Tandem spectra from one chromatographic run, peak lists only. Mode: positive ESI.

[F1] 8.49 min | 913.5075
200.1062 65
258.1476 53
260.1446 57
315.1749 47
463.2545 65
670.8621 60
745.1347 60
766.3076 64
913.5100 999

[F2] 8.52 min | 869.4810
200.0977 68
315.1673 61
408.1437 67
435.2361 47
666.7063 81
686.7056 67
754.6848 48
778.2665 71
798.6593 68
869.4759 999

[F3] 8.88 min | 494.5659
121.0679 68
220.9329 68
362.1429 68
366.2036 68
366.8648 76
374.8062 72
389.1812 74
451.2921 70
475.2949 108
494.5648 999

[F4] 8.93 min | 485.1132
314.8569 149
350.8806 130
368.8876 127
374.8201 110
392.8414 148
410.8441 168
428.8537 117
446.8567 145
464.8773 164
485.1107 999

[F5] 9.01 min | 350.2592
112.0286 111
121.0325 30
131.0021 64
223.0513 82
231.1432 195
232.1429 28
295.1955 72
313.2041 94
331.2161 105
350.2590 999

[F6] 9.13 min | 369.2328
112.0290 113
131.0024 74
223.0508 90
295.1946 78
313.2073 98
331.2161 94
350.2599 999
350.7613 460
351.2618 106
359.2655 51

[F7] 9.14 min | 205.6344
98.9751 75
112.9940 52
123.1182 71
131.0026 999
137.1420 48
149.0126 530
167.0196 70
185.1201 85
194.1285 175
203.1326 145

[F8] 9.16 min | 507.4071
207.0741 129
223.1525 84
342.2701 999
342.7728 852
343.2709 326
343.7769 156
371.2630 390
372.2642 124
373.2676 112
389.2751 108

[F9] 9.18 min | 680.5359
231.1440 118
350.2608 580
350.7616 314
351.2613 76
353.2691 999
354.2706 238
387.2427 42
515.3990 455
515.8999 304
516.4001 130

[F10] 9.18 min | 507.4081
207.0728 203
223.1592 118
313.2778 81
342.2692 999
342.7701 475
343.2710 380
371.2640 303
372.2617 161
389.2764 110
507.4097 136

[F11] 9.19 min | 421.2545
272.9281 80
351.9924 80
353.2677 999
354.2704 321
355.2734 87
361.0642 69
365.2253 74
375.2468 145
398.7798 82
419.2195 88

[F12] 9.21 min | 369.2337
112.0286 68
131.0028 103
149.0114 46
223.0509 115
295.1929 94
313.2065 135
331.2160 123
350.2597 999
350.7607 500
351.2628 126

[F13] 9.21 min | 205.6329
95.0837 124
98.9737 137
112.9921 142
123.1189 108
125.9822 105
131.0023 999
132.0077 181
149.0135 358
185.1207 172
203.1326 223

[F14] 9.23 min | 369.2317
112.0261 166
131.0034 73
223.0516 102
295.2003 189
299.1887 71
313.2066 136
331.2149 149
350.2589 999
350.7598 534
351.2645 159

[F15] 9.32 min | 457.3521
295.1940 359
296.1984 193
313.2044 999
331.2154 690
332.2166 289
387.2506 174
415.2361 383
416.2380 115
433.2411 140
457.3478 510

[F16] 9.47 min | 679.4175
184.0729 106
320.9108 51
331.2167 70
348.8910 72
353.2671 213
399.8604 80
512.8121 53
677.3948 64
677.4965 97
679.4178 999

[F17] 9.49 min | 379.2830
313.2059 80
322.2050 46
323.2303 46
329.2034 46
339.2182 41
340.2072 59
357.2683 48
358.2350 56
376.7728 58
379.2810 999

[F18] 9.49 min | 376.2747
207.1363 98
223.0544 134
308.9049 130
321.2032 146
329.9218 89
332.7490 96
339.2185 301
340.2175 117
357.2291 93
376.2744 999

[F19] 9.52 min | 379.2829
244.1483 70
321.2013 80
331.2210 94
339.2194 96
345.8820 70
357.2671 224
357.7698 109
376.7793 169
377.2784 112
379.2831 999

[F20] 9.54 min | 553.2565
236.8462 14
250.0477 14
265.1011 14
285.1111 16
404.7845 18
419.1843 98
420.1902 22
437.1512 15
495.4059 16
553.2581 999

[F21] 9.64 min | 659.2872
218.9888 29
313.2911 29
335.9539 29
495.2585 28
503.2955 33
547.3528 28
579.1461 27
592.5029 27
628.5464 31
659.2885 999

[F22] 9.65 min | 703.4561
659.2882 999
660.2901 622
661.2924 116
662.3010 52
677.2891 45
678.2985 21
703.4633 45

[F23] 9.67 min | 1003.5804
301.8861 22
367.2829 159
368.2872 41
659.2869 999
660.2885 421
660.8453 24
661.2931 118
665.2798 25
677.2968 24
1003.5720 50

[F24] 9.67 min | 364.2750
92.0600 68
149.0167 85
161.9958 71
223.0478 118
298.0801 160
309.2103 92
327.2247 131
334.1856 68
345.2313 171
364.2744 999

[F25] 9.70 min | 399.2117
147.1235 61
156.1467 59
313.1997 84
322.2018 56
339.2238 90
365.1396 102
377.1524 77
379.7695 78
380.2661 64
399.2104 999

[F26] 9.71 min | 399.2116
147.1170 87
156.1384 77
163.0146 88
313.2072 81
331.2132 74
339.2173 76
365.1422 82
377.1507 97
379.7737 97
399.2109 999

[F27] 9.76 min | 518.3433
195.0164 155
313.2000 160
363.8104 145
500.8054 153
515.3545 131
515.3883 269
516.2736 145
516.3252 138
516.4047 136
518.3424 999

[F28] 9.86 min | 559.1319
301.2115 229
302.2142 107
303.2063 52
376.8997 48
392.7904 72
442.8679 68
513.1252 107
559.1304 999

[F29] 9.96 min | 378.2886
112.0290 166
131.0015 66
149.0136 43
223.0497 139
245.1586 107
296.1982 31
323.2254 36
341.2381 111
359.2458 45
378.2895 999

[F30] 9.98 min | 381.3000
112.0286 102
131.0018 145
223.0501 37
245.1586 108
341.2373 64
359.2479 59
378.2915 74
378.7916 171
379.2902 67
381.2981 999

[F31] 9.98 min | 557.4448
112.0288 260
223.0495 130
245.1593 327
341.2363 76
359.2471 57
378.2900 999
378.7907 444
379.2922 110
415.2744 96
557.4434 253

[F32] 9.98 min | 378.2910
112.0292 192
131.0019 69
149.0126 37
223.0493 75
245.1604 114
323.2257 51
341.2370 93
342.2384 29
359.2472 66
378.2900 999

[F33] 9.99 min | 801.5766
323.2260 672
324.2272 173
341.2361 999
359.2462 686
360.2505 197
397.2611 175
443.2685 994
444.2706 243
755.5710 248
801.5742 395

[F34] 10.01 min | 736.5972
245.1601 61
378.2910 161
378.7916 64
379.2925 24
381.3001 999
382.3029 136
557.4446 97
557.9448 61
558.4470 26

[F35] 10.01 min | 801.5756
323.2261 734
341.2383 862
342.2368 234
359.2475 484
397.2625 163
415.2716 264
443.2681 999
444.2697 265
756.5750 190
801.5750 320

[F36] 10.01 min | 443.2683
323.2268 498
341.2367 999
342.2393 212
359.2488 712
360.2511 151
377.2824 114
397.2607 347
415.2795 117
440.5069 166
443.2666 926

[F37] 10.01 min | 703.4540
184.0759 100
226.1415 36
300.8974 33
340.9111 34
402.9615 37
520.4099 35
526.3890 40
566.5370 45
659.2866 60
703.4525 999

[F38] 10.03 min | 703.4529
184.0763 210
360.2502 40
381.3036 86
494.8485 59
553.1924 47
562.4538 64
576.3337 60
660.2869 82
699.5051 45
703.4527 999

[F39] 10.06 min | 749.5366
184.0717 317
301.7301 96
362.4216 84
381.2943 89
486.7552 88
565.9113 131
570.5265 81
746.6112 158
747.6022 158
749.5347 999

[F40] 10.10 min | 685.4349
103.0577 57
120.9673 66
288.9164 53
325.2820 64
331.0694 56
446.4848 51
473.0273 51
497.2066 56
588.8783 53
685.4344 999

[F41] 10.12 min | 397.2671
112.0292 51
223.0519 55
245.1574 44
323.2220 86
341.2395 86
342.2379 40
359.2446 95
378.2899 999
378.7930 374
379.2932 105

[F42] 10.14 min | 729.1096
237.1699 323
370.3010 490
370.8031 364
371.3065 348
399.2997 239
549.4567 999
549.9561 421
550.4559 222
550.9565 198
685.4270 169

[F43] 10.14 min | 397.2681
112.0284 67
131.0026 113
223.0496 40
323.2276 132
324.2280 40
341.2378 142
359.2485 124
378.2913 999
378.7910 616
379.2920 161

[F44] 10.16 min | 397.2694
112.0281 67
131.0012 66
223.0511 76
323.2259 86
341.2353 106
359.2470 121
378.2899 999
378.7934 488
379.2908 182
379.7904 60

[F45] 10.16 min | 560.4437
245.1588 255
341.2375 183
359.2502 148
378.2901 999
378.7928 730
379.2933 154
415.2760 215
557.4437 246
557.9450 345
558.4484 317

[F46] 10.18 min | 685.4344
222.9061 51
262.9194 69
302.8753 74
336.2562 67
378.2844 117
408.3242 73
435.2664 49
494.5480 46
683.5297 66
685.4341 999

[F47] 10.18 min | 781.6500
184.0728 115
376.8881 59
381.2971 60
423.3436 999
424.3490 403
425.3511 69
576.9238 38
599.4902 45
604.4650 40
739.5895 57

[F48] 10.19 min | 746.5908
184.0739 999
381.2922 174
382.2968 291
383.3080 153
385.2338 273
478.3335 142
565.9094 160
566.4180 160
566.9280 149
746.5977 414

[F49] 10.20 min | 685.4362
323.2202 46
330.9390 68
359.4118 73
360.2418 68
378.2844 125
381.2879 50
397.2596 120
554.4476 69
576.4071 117
685.4340 999

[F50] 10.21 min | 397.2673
112.0302 162
130.9995 59
223.0500 142
323.2258 61
341.2360 148
342.2404 59
359.2448 164
378.2903 999
378.7924 618
379.2894 160

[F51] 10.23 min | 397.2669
112.0288 136
223.0506 80
323.2274 153
341.2356 149
359.2487 192
360.2491 84
378.2891 999
378.7912 390
379.2943 204
379.7763 86

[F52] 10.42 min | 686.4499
164.0118 24
184.0717 43
264.2756 29
439.1570 31
597.3680 34
619.5066 20
684.4122 22
684.7921 20
686.4493 999

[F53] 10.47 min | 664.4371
311.2901 24
403.8195 25
523.4728 79
525.4871 32
528.7849 24
551.3184 25
579.9303 26
661.4769 39
662.4520 39
664.4371 999

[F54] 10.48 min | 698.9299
184.0740 999
195.8053 65
280.9167 64
339.2814 73
536.8875 73
664.4506 134
664.9405 185
665.4376 137
666.4465 60
672.4107 47

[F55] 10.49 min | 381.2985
130.9996 44
245.2806 56
279.9111 54
295.1885 63
331.2250 67
341.2451 83
364.2859 47
369.2523 72
378.7916 102
381.2984 999

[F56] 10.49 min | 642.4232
177.1042 59
184.0736 55
223.9140 46
287.1000 53
322.8844 59
365.2141 51
528.8115 41
639.3953 70
639.5604 71
642.4230 999

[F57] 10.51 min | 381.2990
104.1141 44
153.0145 42
231.1557 44
264.2175 44
282.0750 44
323.2191 61
358.8779 42
359.2459 53
364.2866 59
381.2985 999

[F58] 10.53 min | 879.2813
116.0497 47
172.1168 181
268.0300 50
286.0349 75
288.0307 51
471.1068 999
472.1102 387
473.1044 632
474.1086 230
475.0983 138

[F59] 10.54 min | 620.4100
326.9825 33
365.3123 26
601.1812 27
617.4061 23
617.4557 24
617.5397 26
618.4497 25
620.4096 999

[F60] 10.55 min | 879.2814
172.1186 343
173.1192 98
286.0390 136
471.1068 999
472.1038 374
473.1048 824
474.1065 267
475.0988 155
522.5903 85
586.7715 87

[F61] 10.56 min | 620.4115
330.2339 20
340.3612 27
349.1372 24
351.3018 32
398.7767 21
460.8208 21
617.4578 59
617.9139 22
618.5352 20
620.4106 999

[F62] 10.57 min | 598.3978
226.9484 44
413.0478 50
472.2797 42
595.3823 90
596.4162 41
598.3975 999

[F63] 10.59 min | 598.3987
392.3461 18
478.3495 14
509.2563 18
536.8245 15
584.7453 19
595.4071 13
595.4830 12
596.2843 13
596.4106 19
598.4002 999

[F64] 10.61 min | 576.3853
220.9423 36
260.8602 45
271.1315 55
339.2179 37
392.8503 56
449.3976 44
506.8607 41
528.8298 32
540.3597 49
576.3840 999

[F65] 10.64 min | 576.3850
296.3078 15
308.9089 25
330.8988 18
342.8706 15
402.8053 20
432.8430 15
573.3786 21
573.4337 30
574.4345 16
576.3845 999

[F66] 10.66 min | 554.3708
158.9705 38
199.1250 48
420.8677 51
424.8280 40
471.3176 48
474.3316 49
534.5659 35
551.6415 51
552.5579 49
554.3703 999

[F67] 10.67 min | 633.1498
362.9381 116
381.3056 58
430.9140 65
545.4030 107
598.3965 63
598.8893 54
631.4567 112
633.1468 999

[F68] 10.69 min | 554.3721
275.0404 19
330.8883 18
330.9166 22
458.8132 16
543.8909 27
551.3489 20
551.6270 20
552.3551 24
552.4394 26
554.3709 999

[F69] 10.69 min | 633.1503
184.0818 26
362.9345 37
498.7808 30
562.8129 37
598.3884 23
631.4166 36
633.1498 999

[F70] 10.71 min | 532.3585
153.0021 39
167.0720 37
329.2467 48
466.2091 30
529.3413 35
529.3905 57
529.4242 63
529.8472 25
532.3593 999

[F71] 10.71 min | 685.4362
329.2339 147
532.3547 133
532.8523 108
654.4301 55
682.4644 101
683.4149 52
683.6442 84
685.4337 999

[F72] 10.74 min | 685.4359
184.0820 50
213.1077 53
329.2443 68
330.2564 51
341.2454 68
359.2452 61
532.3538 119
533.3458 50
555.5393 50
685.4332 999

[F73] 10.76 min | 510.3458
224.9260 39
345.2797 45
465.2550 36
507.3589 26
507.5728 25
508.5825 108
510.3475 999

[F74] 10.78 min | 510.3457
142.9545 34
465.2431 62
499.8607 34
507.2802 24
507.3398 43
508.3383 68
508.5832 131
510.3448 999

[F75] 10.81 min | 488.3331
129.9855 83
182.9880 64
220.9369 57
226.9540 63
240.9172 116
444.8690 88
485.3702 55
486.1057 74
488.3324 999

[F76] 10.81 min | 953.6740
381.2887 73
541.4550 73
591.4854 146
592.4996 67
953.6730 999

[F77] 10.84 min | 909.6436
420.8296 55
522.6006 55
523.5914 104
553.4612 56
814.7274 85
909.6483 999

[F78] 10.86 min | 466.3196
177.1162 53
179.1080 56
332.9785 55
463.3073 61
463.7858 48
464.3440 45
464.5162 67
466.3176 999

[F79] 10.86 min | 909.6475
373.1620 50
381.2925 40
461.9619 56
836.8373 50
842.2422 52
906.6830 49
907.8288 61
909.6465 999

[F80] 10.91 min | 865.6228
146.9855 39
300.8808 20
337.2487 26
472.1078 23
474.7745 25
588.2651 27
649.7166 27
667.4816 28
798.5579 32
865.6232 999

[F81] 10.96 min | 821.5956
185.0850 21
226.9503 23
494.5602 22
505.3031 25
522.6384 21
639.4847 29
647.8278 26
818.5627 23
818.7285 27
821.5969 999

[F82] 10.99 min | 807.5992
184.0717 97
226.9544 71
301.1419 88
302.1440 55
303.1524 52
376.8900 60
413.2660 999
414.2695 525
415.2735 161
492.8302 52

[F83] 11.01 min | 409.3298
112.0307 27
130.9980 25
189.0187 37
301.1424 37
369.2619 36
387.2764 27
392.3016 28
406.8200 36
407.3200 34
409.3296 999

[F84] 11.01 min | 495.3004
158.9589 11
226.9490 19
227.9507 14
242.2826 15
270.3165 13
272.3371 18
384.8417 15
455.1232 15
493.3496 15
495.3004 999

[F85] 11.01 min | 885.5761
301.1384 38
413.2669 332
414.2705 110
415.2667 33
494.5639 194
495.2996 999
495.5695 66
496.3025 361
497.3026 158
885.5746 81

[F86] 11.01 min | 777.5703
146.9879 116
184.0741 271
388.8455 97
393.2985 80
409.3381 77
413.2728 82
585.4795 55
774.1539 61
775.6329 59
777.5678 999

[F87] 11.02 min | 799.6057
184.0746 27
301.1424 109
409.3278 140
410.3317 62
413.2670 999
414.2694 195
415.2658 41

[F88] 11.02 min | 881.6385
226.9516 50
413.2643 320
414.2615 104
451.3770 470
452.3742 120
494.5659 346
495.2980 999
495.5700 177
496.3001 274
497.3072 67

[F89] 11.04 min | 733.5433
184.0723 116
349.2700 39
393.2865 49
547.2627 45
577.5376 46
731.2083 43
731.4999 37
733.5406 999

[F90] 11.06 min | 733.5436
184.0741 223
185.9928 34
360.3288 32
392.2887 42
579.5267 31
620.7969 65
685.4963 57
733.5421 999

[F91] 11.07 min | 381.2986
158.9563 49
226.9570 52
381.3004 999

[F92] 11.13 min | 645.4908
330.8862 47
396.8010 33
442.8565 35
463.3006 33
548.8279 33
558.7538 52
582.4187 37
642.9280 54
643.5110 47
645.4896 999

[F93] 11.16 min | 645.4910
109.1073 58
324.8703 34
350.2447 62
407.2875 57
431.8459 41
526.8241 38
645.4889 999

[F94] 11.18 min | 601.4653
382.8327 33
465.2059 36
520.7821 32
558.7784 32
598.3962 50
598.5256 39
598.9022 66
599.3829 49
601.4623 999

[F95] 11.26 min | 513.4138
381.2939 67
450.8355 79
510.3456 91
510.8485 104
511.3597 68
513.4146 999

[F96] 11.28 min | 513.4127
116.0553 50
400.8511 54
450.8280 48
474.4680 72
475.4613 44
510.3314 90
510.5645 119
510.8584 113
513.4114 999

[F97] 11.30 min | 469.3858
116.0587 104
158.9699 65
265.9585 70
442.8894 81
466.8079 116
467.3300 96
467.4937 44
467.5357 87
469.3847 999

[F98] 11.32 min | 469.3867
116.0522 254
172.1154 554
222.9098 50
341.8611 73
467.2967 58
467.5350 59
469.3836 999

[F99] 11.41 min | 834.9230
226.9608 96
494.5669 999
495.5690 359
496.5696 213
522.5983 124
567.4697 87
697.5226 84
702.8711 88
703.4393 103
747.4547 85

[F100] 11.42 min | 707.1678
184.0726 184
185.0757 85
456.8137 56
567.4764 52
568.4705 89
569.4720 59
703.4609 88
703.5798 84
705.5134 65
707.1683 999

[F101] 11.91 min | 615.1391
222.0879 75
315.0582 129
333.0710 153
339.2867 92
356.0699 75
521.2247 157
522.2261 113
612.1826 111
613.1761 87
615.1387 999

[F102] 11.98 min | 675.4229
182.0859 22
265.9633 23
419.1836 23
469.9284 19
541.3680 25
571.0784 22
593.4958 19
672.5220 18
673.4869 24
675.4255 999

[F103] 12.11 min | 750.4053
184.0785 138
185.0789 70
631.4265 92
709.3792 999
710.3828 688
711.3795 714
712.3923 380
713.3763 103
748.5218 92
748.5745 71

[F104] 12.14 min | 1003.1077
306.9527 60
494.5681 999
494.6608 66
495.5674 325
496.5728 110
523.6161 73
647.5801 60
928.2208 67
997.7047 47
998.7255 66

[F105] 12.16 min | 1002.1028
226.9517 85
494.5650 999
495.5731 353
496.5661 137
522.5900 115
647.5834 50
732.6879 49
791.6563 78
795.6351 51
998.7187 96

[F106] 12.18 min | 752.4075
685.4950 116
693.3436 154
694.3380 106
709.3787 999
709.4998 98
710.3753 574
711.3719 739
712.3803 298
713.3832 119
750.5345 119

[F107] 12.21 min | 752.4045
207.1352 79
216.9280 97
423.3616 76
694.3517 166
709.3799 999
710.3864 606
711.3814 552
712.3821 430
714.3862 82
730.1418 74

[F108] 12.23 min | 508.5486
256.2615 120
257.2648 74
270.3077 72
284.2936 83
304.9758 47
380.8196 56
439.1454 41
508.5496 999

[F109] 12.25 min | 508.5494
256.2657 67
257.2637 63
270.3105 106
284.2954 64
364.8499 38
372.9115 43
390.2044 42
473.2360 43
506.5572 30
508.5452 999

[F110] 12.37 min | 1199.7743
226.9517 70
362.9279 34
458.8391 31
494.5735 108
522.6007 74
912.1308 48
912.7195 45
995.6176 54
1197.7487 198
1199.7709 999

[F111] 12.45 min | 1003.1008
265.9684 136
420.8784 71
494.4976 78
494.5667 999
495.5721 540
496.5735 169
619.5281 85
638.7610 65
688.7252 98
953.6339 62

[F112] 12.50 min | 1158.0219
226.9473 73
226.9854 52
494.5676 999
495.5670 368
496.5708 131
497.5814 46
537.4028 38
1108.6804 54

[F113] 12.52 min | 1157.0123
226.9482 50
494.5662 999
494.6682 32
495.5704 440
496.5708 123
773.6738 46
793.8218 52
1079.7124 46

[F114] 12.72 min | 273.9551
140.9185 351
141.9175 140
158.9282 637
176.9396 424
186.9226 246
208.9106 152
214.9193 999
226.9419 150
232.9296 986
250.9413 465

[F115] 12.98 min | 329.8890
227.8848 191
245.8946 328
263.9082 999
264.9007 135
272.8806 123
281.9132 175
286.9278 180
290.9010 143
291.9019 135
306.9169 121

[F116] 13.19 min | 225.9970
145.9293 151
156.9744 194
166.9602 366
184.9696 999
185.9722 146
186.9600 167
200.9497 141
202.9801 159
207.9855 306
226.0006 190

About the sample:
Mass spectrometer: maXis
Preparation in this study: Tooth scrapings extracted with 2:1:1 methanol-acetonitrile-water, sonicated, dried, redissolved in 80% methanol; UPLC Kinetex C18, maXis Q-TOF, positive ESI, m/z 50-2000, data-dependent MS/MS.
Run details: time: month 3 (visit 3); clinical group: chronic periodontitis; method: C18 reversed-phase UPLC, maXis Q-TOF, positive ESI
Data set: Periodontitis
Accession: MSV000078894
